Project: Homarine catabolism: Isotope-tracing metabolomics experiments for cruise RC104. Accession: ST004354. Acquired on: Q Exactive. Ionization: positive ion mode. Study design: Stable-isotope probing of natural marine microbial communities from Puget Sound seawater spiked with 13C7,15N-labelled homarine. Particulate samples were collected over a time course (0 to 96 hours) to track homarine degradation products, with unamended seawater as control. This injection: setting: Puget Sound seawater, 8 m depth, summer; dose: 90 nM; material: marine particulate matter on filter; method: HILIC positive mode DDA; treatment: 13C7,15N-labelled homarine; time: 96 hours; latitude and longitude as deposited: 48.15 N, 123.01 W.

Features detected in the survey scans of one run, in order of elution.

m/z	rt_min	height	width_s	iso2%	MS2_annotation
255.1069	10.62	1.4e6	18	2
127.0389	10.62	1.3e5	19	-
219.9597	10.62	7.5e4	70	-
300.1647	10.64	1.0e6	19	2
273.1367	10.64	5.2e5	19	-
97.0287	10.64	4.6e5	18	-
85.0289	10.64	3.2e5	18	-
163.0598	10.64	2.8e5	19	-
195.0762	10.64	1.7e5	16	-
313.0529	10.64	1.5e5	16	42
91.0394	10.64	1.1e5	19	-
169.0275	10.68	3.6e5	60	6	C3H9N2O4S+
213.0982	10.68	9.4e4	45	-
176.0915	10.71	2.5e5	37	-
124.0063	10.71	1.4e5	67	-
90.0554	10.73	2.0e5	22	-
166.0530	10.75	1.1e5	52	-
156.0323	10.81	1.2e6	63	-	Cysteinolic acid, C3H9NO4S [M+H]+
176.1279	10.88	1.0e6	18	-	C8H18NO3+
190.1071	10.88	1.2e5	55	-	C8H16NO4+
247.0573	10.93	3.6e6	39	2
98.9845	10.93	5.0e5	38	-
173.0208	10.93	1.4e5	39	-	C3H10O6P+
207.9832	10.93	8.7e4	75	-
269.0391	10.95	7.7e4	34	-
310.0531	10.95	6.8e4	23	-
140.0105	10.96	2.3e5	38	-
192.1228	10.96	1.4e5	18	-
159.0762	10.98	9.7e5	17	-
162.0759	10.98	1.9e5	38	-
183.9832	10.98	8.3e4	63	-
347.1443	11.00	2.8e5	31	-	Porphyra-334, C14H22N2O8 [M+H]+
174.0871	11.00	2.6e5	19	-
166.9567	11.00	7.2e4	66	38
205.9861	11.04	8.0e4	74	-
132.1018	11.04	7.4e4	23	-	C6H14NO2+
181.9861	11.04	6.9e4	76	-
252.1436	11.07	2.7e7	17	1	C10H22NO6+
253.1411	11.07	2.5e5	17	13
154.9800	11.07	1.2e5	82	-
198.0038	11.07	1.1e5	73	-
211.9840	11.07	9.2e4	59	-
170.9934	11.07	6.8e4	57	-
194.0095	11.09	5.5e5	75	76
278.1400	11.09	8.0e4	17	-
300.1310	11.11	6.3e5	22	-
200.0073	11.11	2.0e5	49	-
158.9808	11.11	1.0e5	51	-
114.5584	11.14	1.5e5	228	-
195.0102	11.14	7.0e4	75	-
152.9829	11.16	1.8e5	79	-
168.9604	11.16	6.8e4	50	-
156.9838	11.18	3.0e5	63	-
209.9869	11.18	1.5e5	58	-
198.0103	11.20	6.7e5	50	-
60.0644	11.20	1.2e5	124	-
179.0733	11.26	8.3e6	16	5	C7H14O3S [M+H]+
193.0527	11.26	4.9e5	21	-	C7H13O4S+
166.0459	11.26	3.1e5	41	-
218.1384	11.26	9.4e4	26	-	C10H20NO4+
117.0547	11.28	5.7e5	16	-	C5H9O3+
159.0168	11.31	7.3e4	49	40
182.0327	11.33	9.7e5	49	45
269.1048	11.33	3.0e5	16	-
183.0336	11.33	1.2e5	44	-
181.0303	11.33	1.0e5	8	-
143.0034	11.33	8.1e4	35	-
245.1128	11.35	2.2e6	17	1
141.0062	11.35	2.2e5	45	-
413.6705	11.35	9.6e4	22	-
316.0556	11.35	6.8e4	8	-
120.0656	11.37	3.5e5	32	-
82.0142	11.37	1.2e5	13	-
184.0730	11.40	9.8e4	15	-
194.0843	11.40	8.0e4	11	-
258.1096	11.41	1.2e7	16	1	C8H21NO6P+
132.0766	11.41	1.7e6	14	-
259.1068	11.41	9.4e4	13	-
91.0587	11.41	7.2e4	17	-
152.0373	11.41	7.1e4	6	-
126.0219	11.43	2.4e6	18	4
90.0918	11.43	3.4e5	29	-
143.0483	11.43	2.8e5	53	-
230.0441	11.43	2.1e5	13	13
184.0452	11.43	1.5e5	13	18
165.0507	11.43	1.4e5	14	49
321.1055	11.43	1.2e5	14	12
166.0708	11.43	7.1e4	183	-
280.0916	11.43	6.7e4	13	-
90.0554	11.48	2.2e6	20	-
159.0762	11.48	1.6e6	16	-	5-hydroxyectoine, C6H10N2O3 [M+H]+
209.0476	11.48	1.4e6	25	4
282.1179	11.48	5.1e5	21	-
194.0773	11.48	1.6e5	18	15
130.0470	11.48	1.2e5	17	-
89.1077	11.48	8.9e4	84	-
148.0424	11.50	4.5e5	16	5	C5H10NO2S+
144.9819	11.50	1.7e5	257	-
82.0142	11.50	1.6e5	9	-
164.0666	11.52	6.1e6	186	-
166.0642	11.52	9.2e5	184	-
333.1287	11.59	7.0e5	21	2
115.1231	11.59	4.0e5	808	-
165.0675	11.66	8.1e5	159	-
199.0412	11.66	7.5e4	68	-
275.0708	11.68	2.1e5	19	5
84.0449	11.68	1.5e5	21	-
312.9997	11.68	1.3e5	176	30
147.0762	11.70	1.5e6	21	-	Glutamine, C5H10N2O3 [M+H]+
130.0498	11.70	9.1e5	21	-
82.0143	11.70	1.8e5	18	-
225.0203	11.70	7.6e4	43	-
181.0306	11.72	4.5e5	176	-
183.0282	11.75	1.2e5	45	-
88.0397	11.79	9.1e4	24	-
166.0459	11.84	5.1e5	39	-
146.0922	11.84	1.4e5	17	-
319.1130	11.84	8.0e4	20	-
133.0607	11.86	2.0e5	28	-
360.1494	11.95	2.1e5	39	-
90.0554	12.00	3.8e5	17	-
82.0142	12.02	1.5e5	17	-
106.0501	12.05	2.1e5	24	-
279.0586	12.05	7.9e4	18	-
388.1807	12.05	7.5e4	36	-
216.0629	12.07	1.1e6	20	1
87.0445	12.07	3.0e5	17	-
168.0435	12.07	1.1e5	74	-
104.0708	12.09	2.5e6	18	-	gamma-Aminobutyric acid, C4H9NO2 [M+H]+
86.0605	12.09	3.5e5	18	-
365.1048	12.12	2.6e5	15	-
274.0681	12.12	2.4e5	23	-
148.0601	12.14	1.2e7	25	-	glutamic acid, C5H9NO4 [M+H]+
130.0498	12.14	2.4e6	25	1
84.0449	12.14	1.4e6	25	-
102.0552	12.14	5.0e5	25	-
252.0825	12.14	3.1e5	26	15
211.0561	12.14	2.3e5	25	11
149.0573	12.14	1.9e5	25	-
227.0335	12.14	1.3e5	26	-
317.0824	12.14	1.3e5	18	14
194.0844	12.14	8.3e4	51	-
233.0379	12.14	6.7e4	29	-
171.0762	12.19	1.4e5	22	-
308.1157	12.19	6.7e4	19	-
104.1072	12.21	2.6e6	123	-
76.0399	12.21	9.8e4	20	-
150.0644	12.21	8.9e4	25	-
102.0341	12.23	1.4e5	90	-
146.9801	12.23	8.1e4	254	-
409.1098	12.26	7.3e4	21	-
336.0952	12.28	6.7e5	18	6
382.0646	12.28	1.5e5	22	-
82.0142	12.28	1.3e5	15	-
538.1971	12.35	1.7e5	23	7
162.0759	12.35	1.0e5	23	-
184.0731	12.41	3.4e6	36	1	C5H15NO4P+
246.1557	12.41	1.1e5	24	17	C9H20N5O3+
176.1027	12.41	1.1e5	16	-	Citrulline, C6H13N3O3 [M+H]+
522.2023	12.46	9.3e4	37	-
180.0442	12.48	5.6e5	183	-
700.2497	12.53	8.8e4	22	-
173.0208	12.69	4.7e5	37	-	C3H10O6P+
140.0105	12.69	1.4e5	40	-
201.0342	12.69	9.6e4	39	-
277.0430	12.69	7.2e4	41	17
265.0794	12.69	7.2e4	33	-
98.9845	12.71	4.3e5	40	-
134.0447	12.78	7.9e5	32	1	Aspartic acid, C4H7NO4 [M+H]+
88.0397	12.85	7.1e4	33	-
104.0708	12.90	2.3e5	103	-	gamma-Aminobutyric acid, C4H9NO2 [M+H]+
170.0115	12.90	7.8e4	32	-
439.1415	12.92	1.8e5	15	-
462.2174	12.92	1.7e5	17	4
194.0843	12.92	6.7e4	118	-
434.1861	12.94	4.9e5	17	3	C15H32NO13+
401.0602	13.01	1.3e5	21	-
100.0246	13.19	9.6e4	71	-
82.0142	13.24	1.5e5	41	-
335.0731	13.28	2.5e5	19	-	C9H20O11P+
166.0459	13.33	5.2e5	32	-
142.0262	13.40	1.2e5	42	-
82.0142	13.42	1.4e5	17	-
143.0106	13.63	6.7e4	184	-
82.0142	13.68	1.5e5	5	-
280.1154	13.68	9.4e4	18	-
166.0459	13.86	5.5e5	36	-
62.0607	13.88	2.1e5	199	-
82.0142	14.00	1.6e5	22	-
339.2636	14.00	7.8e4	186	-
155.9816	14.02	1.2e5	109	-
166.0459	14.14	5.4e5	21	-
82.0142	14.14	1.6e5	21	-
100.0246	14.14	1.2e5	46	-
231.9826	14.14	7.2e4	80	-
140.0210	14.18	1.4e5	184	-
197.0082	14.21	3.3e5	174	-
122.0063	14.21	1.4e5	119	-
259.1471	14.26	1.8e5	184	-
116.0020	14.28	7.4e4	111	-
204.9946	14.35	9.1e4	6	-
204.9946	14.44	1.1e5	8	-
60.0451	14.46	1.2e5	20	-
137.9829	14.51	1.5e5	33	-
236.9848	14.51	9.0e4	40	-
82.0142	14.51	7.9e4	6	-
111.0393	14.54	1.1e5	45	-
278.9613	14.55	1.0e5	34	-
333.9679	14.57	2.5e5	30	-
102.0341	14.57	1.8e5	117	-
94.5458	14.57	1.6e5	488	-
252.9765	14.57	1.4e5	30	-
478.0087	14.60	8.8e5	20	3
250.0170	14.60	4.8e5	22	-
580.9188	14.60	3.6e5	24	30
822.9899	14.60	2.2e5	17	30
276.1954	14.60	1.8e5	693	-	C17H26NO2+
163.1326	14.60	1.3e5	300	-
133.0276	14.61	8.2e6	24	5
248.0212	14.61	5.1e6	23	-
363.0148	14.61	1.3e6	21	13
202.9968	14.61	1.0e6	42	13
593.0024	14.61	1.0e6	20	20
230.9947	14.61	9.5e5	21	-
465.9251	14.61	8.4e5	24	27
391.9576	14.61	7.6e5	27	22
707.9963	14.61	6.3e5	18	23
292.9414	14.61	4.3e5	31	2
122.5471	14.61	1.4e5	320	-
60.0644	14.61	1.4e5	44	-
232.9905	14.61	8.1e4	22	-
134.0269	14.61	6.9e4	22	-
276.9640	14.64	8.2e5	34	-
260.0008	14.64	7.7e5	40	6
218.9743	14.64	3.9e5	42	-
221.0073	14.64	3.3e5	41	-
366.9087	14.64	3.0e5	29	-
350.9311	14.64	2.8e5	29	21
695.9126	14.64	2.8e5	23	42
481.9026	14.64	2.5e5	24	-
95.0442	14.64	1.8e5	338	-
596.8963	14.64	1.4e5	21	-
810.9062	14.64	1.1e5	22	52
711.8900	14.64	1.0e5	20	-
338.3410	14.64	8.8e4	238	-
82.0142	14.64	8.2e4	11	-
319.9875	14.64	7.5e4	30	-
244.0233	14.66	2.0e6	40	12
317.9904	14.66	4.7e5	30	-
245.0240	14.66	2.0e5	40	-
480.0045	14.66	1.5e5	21	-
203.9977	14.66	1.3e5	41	-
294.9745	14.66	1.1e5	29	16
250.0252	14.66	8.0e4	23	-
368.9417	14.66	7.2e4	24	24
407.9352	14.68	1.3e5	27	-
94.5471	14.68	1.0e5	495	-
82.0142	14.90	1.1e5	13	-
204.9947	14.90	9.6e4	12	-
118.0652	15.01	6.8e5	377	-
215.0806	15.01	9.7e4	11	-
166.0459	15.08	5.6e5	61	-
118.0863	15.20	8.1e5	5	-
135.0473	15.20	2.7e5	8	-
236.1489	15.20	1.7e5	11	-
138.0548	15.20	1.3e5	5	-
252.1438	15.20	8.2e4	5	-
224.9787	15.40	7.7e4	106	-
166.0459	15.78	5.2e5	27	-
95.0495	15.87	6.7e4	17	-
95.0495	16.83	6.9e4	34	-
203.0064	17.02	6.8e4	156	-
95.0495	17.20	7.5e4	13	-
166.0459	17.25	5.2e5	85	-
95.0495	17.39	7.3e4	7	-
95.0495	17.64	7.9e4	17	-
166.0459	17.74	5.1e5	101	-
95.0495	17.88	8.5e4	12	-
130.0862	18.54	7.4e4	43	-	C6H12NO2+
147.1126	18.60	1.5e5	39	-
84.0813	18.77	9.1e4	41	-
96.0811	19.23	1.2e5	509	-
166.0459	19.37	5.0e5	14	-
175.1187	19.50	7.9e5	46	-	Arginine, C6H14N4O2 [M+H]+
127.0978	19.64	7.5e4	47	-	C5H11N4+
166.0460	19.85	5.0e5	36	-
95.0495	20.01	1.0e5	128	-
95.0495	20.24	1.2e5	19	-
95.0495	20.54	1.0e5	7	-
95.0495	20.86	1.2e5	19	-
95.0491	21.40	1.3e5	6	-
95.0495	22.02	1.5e5	45	-
339.2636	22.34	1.0e5	472	-
95.0495	22.46	1.6e5	31	-
149.0232	22.55	8.1e4	569	-
73.0847	22.67	8.3e4	845	-
143.0394	22.99	1.7e5	219	-
125.0444	23.12	7.6e4	119	-
231.9826	23.14	1.2e5	417	-
225.0203	23.14	9.9e4	329	-
181.0306	23.17	5.5e5	454	2
197.0082	23.17	4.0e5	493	-
165.0675	23.19	5.9e5	116	-
95.0495	23.19	3.2e5	29	-
165.0700	23.19	2.8e5	116	-
75.1003	23.21	1.4e5	121	-
123.0403	23.26	9.9e6	555	-
166.0459	23.26	9.3e5	245	-
143.0483	23.26	4.0e5	258	-
182.0313	23.26	1.2e5	381	-
97.9916	23.28	2.2e6	555	-
84.0118	23.28	7.8e4	25	-
239.0210	23.30	8.4e4	400	-
124.0375	23.30	7.2e4	194	-
318.1116	23.30	7.0e4	296	-
269.0100	23.30	6.9e4	90	-
139.0177	23.33	3.0e6	563	-
125.0378	23.33	1.4e6	554	-
312.9997	23.33	1.9e5	302	-
119.0396	23.33	9.3e4	59	-
173.9922	23.33	7.8e4	72	-
141.0506	23.35	2.7e6	344	-
124.0411	23.35	1.3e6	553	-
124.0435	23.35	4.2e5	551	-
183.0283	23.35	1.3e5	457	-
199.0412	23.35	1.2e5	113	-
167.0468	23.35	1.2e5	94	-
182.0234	23.37	2.4e5	560	-
168.0435	23.37	1.4e5	115	-
171.9591	23.37	7.3e4	141	-
182.0773	23.42	1.4e5	111	-
95.0442	23.44	1.5e5	471	-
61.0408	23.49	7.1e4	12	-
119.0396	23.51	8.5e4	7	-
140.9970	23.53	1.3e5	82	-
95.0495	23.55	4.9e5	23	-
142.0539	23.55	1.1e5	132	-
328.9773	23.55	6.8e4	96	-
84.0118	23.62	8.4e4	16	-
119.0396	23.65	9.6e4	36	-
391.2835	23.67	8.9e4	8	-
95.0495	23.76	6.3e5	11	-
155.9816	23.76	3.2e5	87	-
84.0118	23.85	9.6e4	33	-
83.0150	23.85	7.7e4	86	-
157.0283	23.89	1.5e5	101	-
158.0147	23.89	1.1e5	62	-
116.0020	23.92	3.5e5	75	-
118.0350	23.92	3.2e5	45	-
143.0300	23.92	1.4e5	75	-
100.0246	23.94	1.5e6	72	14
82.0143	23.94	5.4e5	84	-
132.9658	23.94	7.2e4	51	-
391.2835	23.98	1.3e5	5	-
95.0442	24.00	1.6e5	43	-
195.9741	24.02	7.3e4	277	-
220.9192	24.04	6.8e4	26	17
244.9342	24.09	6.8e4	30	-
84.0561	24.11	7.9e4	55	-
260.1504	24.24	1.1e5	93	-
122.0063	24.26	1.4e6	35	15
96.9576	24.26	4.2e5	37	-
74.0606	24.28	6.5e5	11	-
137.9837	24.28	4.3e5	36	-
165.0119	24.28	9.2e4	33	-
140.0166	24.31	9.0e4	18	-
102.0341	24.33	2.0e5	588	-
163.0326	24.35	1.6e5	30	-
391.2836	24.35	1.3e5	4	-
82.0143	24.36	2.3e5	18	-
187.9778	24.36	1.1e5	39	-
284.9266	24.36	6.9e4	29	-
130.9576	24.47	6.1e5	11	-
103.0868	24.47	2.8e5	24	-
119.0816	24.47	2.1e5	22	-
85.0765	24.48	7.3e5	46	-
128.9633	24.56	2.9e5	9	-
128.9259	24.56	1.2e5	13	-
128.9794	24.56	9.8e4	10	-
128.5763	24.56	7.5e4	10	-
128.9368	24.56	7.0e4	12	-
253.9161	24.57	7.0e4	23	-
95.0495	24.59	1.1e6	51	-
128.8766	24.59	1.2e5	10	-
129.3324	24.62	1.6e5	7	-
128.9694	24.67	6.9e4	16	-
128.9802	24.70	1.7e5	11	-
129.3330	24.71	2.4e5	15	-
104.0085	24.71	2.0e5	22	-
128.9262	24.75	1.6e5	9	-
561.8279	24.76	8.8e4	13	-
124.0437	24.76	8.5e4	10	-
74.0606	24.78	1.1e6	9	-
791.7923	24.79	7.6e4	4	-
129.3332	24.87	2.9e5	6	-
402.8622	24.87	7.9e4	13	-
129.0303	24.91	1.8e5	6	-
